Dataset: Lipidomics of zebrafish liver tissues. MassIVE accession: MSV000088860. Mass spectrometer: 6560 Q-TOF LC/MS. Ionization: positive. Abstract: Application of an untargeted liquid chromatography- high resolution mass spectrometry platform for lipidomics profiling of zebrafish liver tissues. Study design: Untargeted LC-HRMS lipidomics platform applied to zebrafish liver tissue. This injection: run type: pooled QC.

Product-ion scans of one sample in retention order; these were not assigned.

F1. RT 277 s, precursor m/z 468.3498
<mz>64.977 84.087 89.060 100.085 120.088 133.086 212.162 228.093 310.260</mz>
<intensity>9 28 100 31 18 36 28 6 14</intensity>

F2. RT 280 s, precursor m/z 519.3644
<mz>80.946 163.056 182.967 192.036 198.081 203.087 265.137 282.052 299.349 307.146 355.068 375.348 413.076 429.089 437.223 503.296 519.364</mz>
<intensity>11 14 11 5 8 14 15 16 12 10 9 4 7 32 23 15 100</intensity>

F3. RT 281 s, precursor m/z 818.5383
<mz>86.097 145.097 184.075 248.151 283.176 348.109 383.196 417.115 527.220 532.112 635.423 677.480 704.517 734.471 759.439 760.494 818.545</mz>
<intensity>11 26 100 15 19 18 13 4 7 12 21 8 13 14 33 21 46</intensity>

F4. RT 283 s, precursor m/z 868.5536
<mz>83.048 184.072 234.118 249.121 371.172 377.238 401.210 540.337 603.368 671.442 704.410 757.811 809.464 850.489 850.544 851.493 865.866 868.545</mz>
<intensity>18 29 18 15 8 8 8 11 7 8 6 4 13 10 10 7 17 100</intensity>

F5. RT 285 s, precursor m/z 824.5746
<mz>104.106 109.063 184.071 186.075 190.101 223.149 311.234 356.070 359.184 404.197 513.139 666.408 699.886 764.384 766.558 774.072</mz>
<intensity>12 11 100 15 4 7 10 7 13 6 4 5 18 10 10 12</intensity>

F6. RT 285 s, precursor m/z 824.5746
<mz>86.096 132.984 152.114 184.072 246.140 415.268 465.215 506.101 547.352 573.493 596.348 641.476 683.521 740.354 766.468 789.523 824.563</mz>
<intensity>26 11 14 36 20 26 5 5 17 21 21 7 4 10 18 17 100</intensity>

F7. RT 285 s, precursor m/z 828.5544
<mz>86.095 112.046 184.072 213.787 239.125 296.206 339.287 344.216 387.291 410.250 419.320 492.824 503.357 572.311 645.482 769.460 769.762 770.470 780.465 811.463 811.552 828.555</mz>
<intensity>53 23 100 66 25 26 34 9 30 8 15 13 18 6 47 24 12 7 12 10 16 89</intensity>

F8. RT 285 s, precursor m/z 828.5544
<mz>381.310 431.212 500.295 505.358 687.496 695.586 708.412 713.608 761.274 770.023 770.486 810.552 828.552</mz>
<intensity>13 10 14 6 12 11 13 13 14 12 6 17 100</intensity>

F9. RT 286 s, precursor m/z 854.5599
<mz>73.066 184.071 291.086 374.102 431.064 447.114 448.122 671.488 703.364 735.944 795.474 821.537 854.551</mz>
<intensity>3 12 17 4 4 8 7 12 7 6 6 5 100</intensity>

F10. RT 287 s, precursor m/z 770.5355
<mz>174.066 328.239 501.006 539.372 681.440 689.496 735.165 752.531 770.525</mz>
<intensity>25 9 28 37 15 10 12 8 100</intensity>

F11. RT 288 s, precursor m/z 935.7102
<mz>175.109 184.071 294.948 311.292 327.223 328.226 631.458 632.468 633.471 731.510 752.887 763.458 801.473 804.401 854.425 875.486 884.218 892.528 935.700</mz>
<intensity>19 14 20 15 42 11 10 11 7 4 12 8 8 10 13 11 26 8 100</intensity>

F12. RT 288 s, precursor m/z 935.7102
<mz>111.081 545.355 574.381 616.581 631.185 631.462 675.489 749.450 802.155 850.520 935.700</mz>
<intensity>21 11 15 23 19 13 10 11 21 9 100</intensity>

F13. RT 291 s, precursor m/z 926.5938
<mz>184.072 283.016 355.064 371.100 395.251 526.284 554.327 743.510 744.531 866.583 867.512 926.586</mz>
<intensity>12 9 18 23 15 21 14 11 32 5 52 100</intensity>

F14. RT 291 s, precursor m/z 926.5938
<mz>355.069 572.803 646.913 702.483 828.677 867.517 926.586</mz>
<intensity>19 6 28 6 9 17 100</intensity>

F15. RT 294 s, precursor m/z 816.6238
<mz>73.066 89.057 184.071 265.159 297.309 341.341 353.240 467.187 499.132 534.259 547.327 665.585 666.586 683.595 684.594 708.375 757.464 770.521 780.570 799.606</mz>
<intensity>28 13 100 28 30 48 18 49 23 53 47 35 28 41 21 28 20 8 7 72</intensity>

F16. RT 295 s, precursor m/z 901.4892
<mz>89.058 109.101 184.072 283.018 309.277 339.284 342.304 343.315 459.052 469.182 554.320 619.473 620.486 641.449 641.515 642.461 781.672 820.566 842.459 894.522 901.482</mz>
<intensity>26 12 58 55 15 13 17 10 6 7 16 8 20 43 6 15 18 3 9 6 100</intensity>

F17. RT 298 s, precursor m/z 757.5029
<mz>101.077 206.160 572.495 659.525 757.501</mz>
<intensity>12 14 4 5 100</intensity>

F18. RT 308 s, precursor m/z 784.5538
<mz>135.062 184.075 428.936 466.284 576.928 579.427 623.498 643.523 644.532 675.025 683.394 702.456 766.535 784.557</mz>
<intensity>23 27 10 9 12 12 13 27 14 7 17 8 4 100</intensity>

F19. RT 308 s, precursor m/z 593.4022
<mz>131.054 233.170 271.117 279.106 281.188 314.284 342.253 355.066 371.099 503.102 593.395</mz>
<intensity>8 23 14 20 21 38 30 6 13 17 100</intensity>

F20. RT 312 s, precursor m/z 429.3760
<mz>111.117 163.038 203.127 209.054 341.016 373.276 385.343 393.312 429.374</mz>
<intensity>34 10 6 6 69 10 2 9 100</intensity>

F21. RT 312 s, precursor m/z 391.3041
<mz>71.086 92.059 96.089 97.064 122.029 149.023 153.110 219.170 298.338</mz>
<intensity>9 3 8 11 7 100 6 3 10</intensity>

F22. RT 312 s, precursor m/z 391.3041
<mz>71.086 135.081 149.024 150.028</mz>
<intensity>26 6 100 3</intensity>

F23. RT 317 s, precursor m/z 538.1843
<mz>73.048 73.065 109.064 135.082 147.065 173.098 193.015 207.032 207.066 209.049 209.118 210.120 222.080 223.063 266.999 281.051 299.296 341.018 342.022 355.071 429.085 430.048</mz>
<intensity>11 23 20 8 14 14 11 38 24 17 22 10 13 48 27 100 12 37 8 96 27 10</intensity>

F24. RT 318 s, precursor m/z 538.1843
<mz>73.046 147.064 191.107 208.031 223.063 224.064 237.106 281.049 281.095 281.174 295.191 297.080 298.078 341.019 342.177 355.071 356.071 371.099 416.043 429.090 430.091 520.432</mz>
<intensity>17 23 17 14 32 11 12 57 13 100 14 35 32 13 15 80 39 25 8 54 23 9</intensity>

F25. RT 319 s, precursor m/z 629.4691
<mz>89.058 149.046 181.090 202.059 207.034 223.069 255.117 281.054 297.083 299.080 349.237 355.070 356.072 368.281 371.101 373.183 415.254 431.080 445.116 612.175 629.474</mz>
<intensity>6 8 2 3 5 14 14 7 17 8 3 30 5 5 100 2 4 4 13 5 14</intensity>

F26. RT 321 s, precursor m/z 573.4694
<mz>67.057 71.087 93.069 133.089 297.366 299.202 309.169 311.145 311.254 499.241 556.411</mz>
<intensity>80 83 83 42 52 100 33 60 37 42 68</intensity>

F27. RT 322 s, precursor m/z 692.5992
<mz>123.117 133.086 187.115 221.086 313.274 331.259 339.289 341.025 342.131 355.189 355.257 355.733 360.327 405.267 406.330 437.173 529.217 543.275 575.489 675.502 692.604</mz>
<intensity>28 18 10 15 17 29 10 6 9 11 100 8 55 11 8 31 21 11 5 21 6</intensity>

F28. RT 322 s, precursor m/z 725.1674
<mz>102.089 281.047 282.052 289.177 341.015 355.061 383.332 429.083 430.090 503.112</mz>
<intensity>20 36 100 47 40 35 34 29 41 7</intensity>

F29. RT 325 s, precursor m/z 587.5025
<mz>171.117 191.141 250.178 251.188 277.217 285.143 314.279 315.349 545.460 553.438 587.501</mz>
<intensity>12 7 100 9 4 4 17 7 20 12 12</intensity>

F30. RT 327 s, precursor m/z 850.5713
<mz>86.094 97.098 124.998 143.072 184.073 313.275 344.016 439.151 477.231 524.381 542.322 574.493 613.328 625.510 665.521 683.993 689.411 707.446 732.516 791.518 832.584 850.576</mz>
<intensity>3 5 3 4 100 6 5 6 12 4 4 6 4 4 6 6 8 4 3 8 15 30</intensity>

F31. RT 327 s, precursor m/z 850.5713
<mz>104.108 184.073 297.078 387.285 503.081 573.483 684.744 714.082 747.474 823.508 832.573 833.546 847.552</mz>
<intensity>37 84 20 24 7 100 15 22 32 37 67 17 17</intensity>

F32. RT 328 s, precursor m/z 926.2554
<mz>105.069 149.131 223.062 267.206 281.052 286.992 341.023 355.069 365.304 371.098 429.096 430.236 445.121 455.304 553.771 623.510 648.503 649.517 650.512 707.407 780.603 850.522</mz>
<intensity>18 9 34 15 21 10 7 38 7 38 8 10 14 5 5 6 14 100 8 5 5 6</intensity>

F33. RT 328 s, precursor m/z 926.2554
<mz>281.054 282.047 283.056 299.369 328.960 341.026 355.070 356.071 371.096 372.099 445.117 447.098 455.314 475.218 519.140 521.116 577.131 649.517 650.518 654.116 909.549 926.245</mz>
<intensity>15 5 11 7 15 7 8 6 61 11 12 8 13 7 7 7 5 100 13 6 6 6</intensity>

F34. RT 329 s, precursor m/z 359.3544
<mz>71.083 89.058 91.054 123.039 268.300 269.160</mz>
<intensity>3 3 100 3 78 2</intensity>

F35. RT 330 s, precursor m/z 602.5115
<mz>85.101 98.984 111.079 133.085 263.167 290.183 291.201 375.243 377.009 387.228 566.440 602.508</mz>
<intensity>16 10 7 23 7 8 5 13 7 10 27 100</intensity>

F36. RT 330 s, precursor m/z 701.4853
<mz>101.056 111.080 133.084 155.108 273.131 281.051 305.248 311.100 327.288 341.016 355.069 367.233 371.108 414.314 415.257 461.946 476.996 534.962 564.076 565.068 573.481 701.481</mz>
<intensity>32 10 22 6 13 26 9 14 17 37 33 10 22 18 11 11 9 10 8 31 10 100</intensity>

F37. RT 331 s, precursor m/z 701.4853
<mz>97.097 133.083 229.145 284.242 297.085 355.066 371.884 400.986 402.987 405.296 475.001 476.001 492.029 563.088 563.456 564.072 577.127 701.482</mz>
<intensity>3 6 8 9 3 6 4 8 3 11 6 10 17 2 6 20 26 100</intensity>

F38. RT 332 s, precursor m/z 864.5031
<mz>86.094 124.969 184.072 310.152 343.013 369.049 474.999 637.089 682.264 721.464 782.508 805.430 805.474 805.828 806.320 806.425 806.584 830.569 846.577 864.492</mz>
<intensity>35 23 100 7 13 6 16 26 10 13 21 36 24 7 5 16 12 13 12 95</intensity>

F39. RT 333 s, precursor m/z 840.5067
<mz>81.033 81.068 89.058 98.982 162.956 184.072 185.077 218.018 309.277 357.060 358.071 360.073 363.274 404.306 500.314 657.424 676.519 729.486 763.467 781.424 804.500 840.501</mz>
<intensity>21 51 72 44 32 71 24 12 25 13 13 33 24 18 20 37 15 21 13 100 17 77</intensity>

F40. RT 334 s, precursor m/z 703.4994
<mz>67.948 184.067 233.172 356.071 367.223 372.103 418.995 430.088 476.988 504.294 703.492</mz>
<intensity>14 11 9 9 3 5 2 3 2 4 100</intensity>

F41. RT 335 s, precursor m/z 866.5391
<mz>104.107 184.073 356.075 534.963 549.332 556.294 562.343 639.351 645.467 688.475 713.120 723.477 832.579 848.572 866.533</mz>
<intensity>5 100 3 3 5 5 5 4 4 4 4 3 4 7 29</intensity>

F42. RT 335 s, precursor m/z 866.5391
<mz>184.072 237.077 298.085 729.085 831.578 832.581 833.035 848.574 866.534</mz>
<intensity>49 8 3 4 7 3 4 16 100</intensity>

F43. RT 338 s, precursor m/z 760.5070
<mz>83.084 88.038 93.069 104.069 133.100 184.073 205.121 316.345 335.254 409.335 480.262 575.503 619.472 620.476 623.046 624.089 678.479 680.498 707.592 744.976 760.498</mz>
<intensity>4 9 5 3 9 17 7 4 3 7 4 8 100 23 4 7 3 6 5 2 30</intensity>

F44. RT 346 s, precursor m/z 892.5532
<mz>60.055 133.082 184.073 309.283 347.250 615.521 778.253 892.547</mz>
<intensity>23 19 100 17 6 3 6 54</intensity>

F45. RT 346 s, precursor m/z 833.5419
<mz>120.963 127.150 184.072 185.077 186.075 207.997 223.068 352.281 502.320 595.466 597.480 648.501 649.519 649.652 687.480 689.495 690.419 692.483 693.471 751.496 771.318 777.575</mz>
<intensity>21 35 100 31 29 32 24 16 14 11 14 16 59 8 15 4 19 7 12 7 6 15</intensity>

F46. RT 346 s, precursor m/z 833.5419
<mz>184.071 185.076 208.994 356.126 467.351 494.281 524.301 617.407 649.517 676.444 693.489 746.489 774.064 786.532</mz>
<intensity>65 18 40 24 19 37 19 18 100 27 38 75 21 30</intensity>

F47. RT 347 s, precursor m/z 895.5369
<mz>105.072 184.073 283.023 356.072 373.105 604.530 613.527 615.225 635.493 643.299 754.446 895.532</mz>
<intensity>8 100 24 7 2 3 14 16 7 4 9 53</intensity>

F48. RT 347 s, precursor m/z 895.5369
<mz>86.094 184.072 185.081 490.065 507.087 611.822 635.543 712.391 776.499 778.551 895.527</mz>
<intensity>9 61 13 4 6 7 3 10 7 6 100</intensity>

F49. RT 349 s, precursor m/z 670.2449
<mz>60.063 207.039 221.082 236.240 267.004 269.175 341.018 355.071 369.264 371.095 413.205 415.178 429.087 489.053 503.109 535.437</mz>
<intensity>65 6 11 24 20 7 9 100 14 11 29 6 38 46 12 7</intensity>

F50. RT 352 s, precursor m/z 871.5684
<mz>184.074 309.281 508.380</mz>
<intensity>100 12 27</intensity>

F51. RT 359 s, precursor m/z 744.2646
<mz>73.048 84.090 98.978 147.066 184.074 185.095 266.995 273.217 281.051 341.017 355.069 373.098 415.025 429.091 430.092 446.116 487.061 561.504 564.084 607.109</mz>
<intensity>16 20 7 12 100 13 11 4 43 18 26 10 7 29 8 18 6 15 15 12</intensity>

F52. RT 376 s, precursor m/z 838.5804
<mz>341.014 341.037 356.069 371.111 373.092 374.106 429.084 432.102 447.119 448.121 653.554 654.563 756.542</mz>
<intensity>100 32 28 38 64 78 22 57 33 12 48 74 50</intensity>

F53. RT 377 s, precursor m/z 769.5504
<mz>184.071 628.512 758.558 759.566 769.540</mz>
<intensity>100 12 45 19 15</intensity>

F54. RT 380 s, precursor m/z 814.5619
<mz>95.085 184.073 252.272 264.270 609.512 631.504 634.619 673.506 691.523 753.755 755.498 756.508 780.550 814.567</mz>
<intensity>13 15 7 16 16 11 10 10 3 8 72 7 9 100</intensity>

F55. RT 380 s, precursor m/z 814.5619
<mz>264.267 631.504 755.495 771.488 814.556</mz>
<intensity>9 3 21 2 100</intensity>

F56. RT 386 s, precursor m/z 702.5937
<mz>125.061 184.070 284.289 641.072 685.604 702.595</mz>
<intensity>100 23 64 26 15 73</intensity>

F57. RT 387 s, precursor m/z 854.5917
<mz>184.074 185.074 289.156 497.341 795.493 796.596 797.516</mz>
<intensity>100 26 6 5 18 9 11</intensity>

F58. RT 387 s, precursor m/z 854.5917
<mz>184.072 185.077</mz>
<intensity>100 76</intensity>

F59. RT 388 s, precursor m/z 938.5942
<mz>341.018 445.121 759.028 797.507 808.581 856.579</mz>
<intensity>26 17 5 21 39 100</intensity>

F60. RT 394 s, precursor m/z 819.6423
<mz>86.096 109.099 158.100 184.029 184.072 185.073 186.076 201.163 275.276 509.338 677.545 678.554 679.103 679.555 760.563 761.589 762.584</mz>
<intensity>6 15 5 5 100 16 6 3 4 5 2 91 5 5 3 49 10</intensity>

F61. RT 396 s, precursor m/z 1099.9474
<mz>124.998 429.097 537.395 586.515 681.125 758.560 921.104 1023.198 1099.939</mz>
<intensity>13 6 100 43 3 8 3 4 5</intensity>

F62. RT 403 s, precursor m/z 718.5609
<mz>71.083 81.071 83.086 104.108 155.006 163.150 184.073 239.236 243.235 313.271 577.519 578.241 578.527 641.462 718.566</mz>
<intensity>2 8 6 2 4 5 100 2 6 6 84 3 17 5 15</intensity>

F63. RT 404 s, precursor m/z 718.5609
<mz>116.157 184.071 577.518 578.522 603.528</mz>
<intensity>2 39 100 27 3</intensity>
